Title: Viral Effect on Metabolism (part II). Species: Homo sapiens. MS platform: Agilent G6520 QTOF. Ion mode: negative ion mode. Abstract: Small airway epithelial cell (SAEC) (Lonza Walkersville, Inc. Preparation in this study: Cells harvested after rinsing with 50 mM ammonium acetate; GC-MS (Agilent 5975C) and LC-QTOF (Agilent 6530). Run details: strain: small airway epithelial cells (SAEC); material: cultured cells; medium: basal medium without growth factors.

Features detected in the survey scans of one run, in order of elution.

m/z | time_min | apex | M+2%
177.985 | 12.10 | 1.1e3 | -
512.319 | 12.12 | 1.1e3 | -
663.354 | 12.13 | 1.6e3 | -
476.320 | 12.13 | 1.2e3 | -
199.171 | 12.13 | 1.1e3 | -
468.274 | 12.13 | 1.0e3 | -
220.942 | 12.15 | 2.3e3 | -
204.963 | 12.15 | 1.9e3 | -
463.282 | 12.15 | 1.5e3 | -
217.003 | 12.15 | 1.4e3 | -
286.102 | 12.15 | 1.3e3 | -
388.136 | 12.15 | 1.1e3 | -
271.085 | 12.17 | 1.8e3 | -
517.284 | 12.17 | 1.6e3 | -
192.957 | 12.18 | 2.4e3 | -
174.955 | 12.18 | 1.3e3 | -
399.144 | 12.18 | 1.1e3 | -
444.244 | 12.20 | 1.3e3 | -
608.385 | 12.20 | 1.2e3 | -
531.287 | 12.20 | 1.2e3 | -
388.815 | 12.20 | 9.6e2 | -
173.106 | 12.22 | 1.1e3 | -
394.973 | 12.22 | 1.0e3 | -
246.981 | 12.23 | 1.9e3 | -
337.232 | 12.23 | 1.4e3 | -
230.914 | 12.23 | 1.2e3 | -
637.344 | 12.23 | 1.2e3 | -
360.930 | 12.23 | 1.0e3 | -
511.322 | 12.25 | 2.8e3 | -
470.255 | 12.25 | 2.2e3 | -
270.929 | 12.25 | 1.6e3 | -
476.330 | 12.25 | 1.3e3 | -
365.251 | 12.25 | 1.3e3 | -
339.033 | 12.27 | 1.3e3 | -
305.038 | 12.27 | 1.2e3 | -
261.129 | 12.27 | 1.1e3 | -
537.335 | 12.27 | 1.0e3 | -
214.939 | 12.28 | 2.7e3 | -
136.937 | 12.28 | 2.1e3 | -
284.266 | 12.28 | 1.9e3 | -
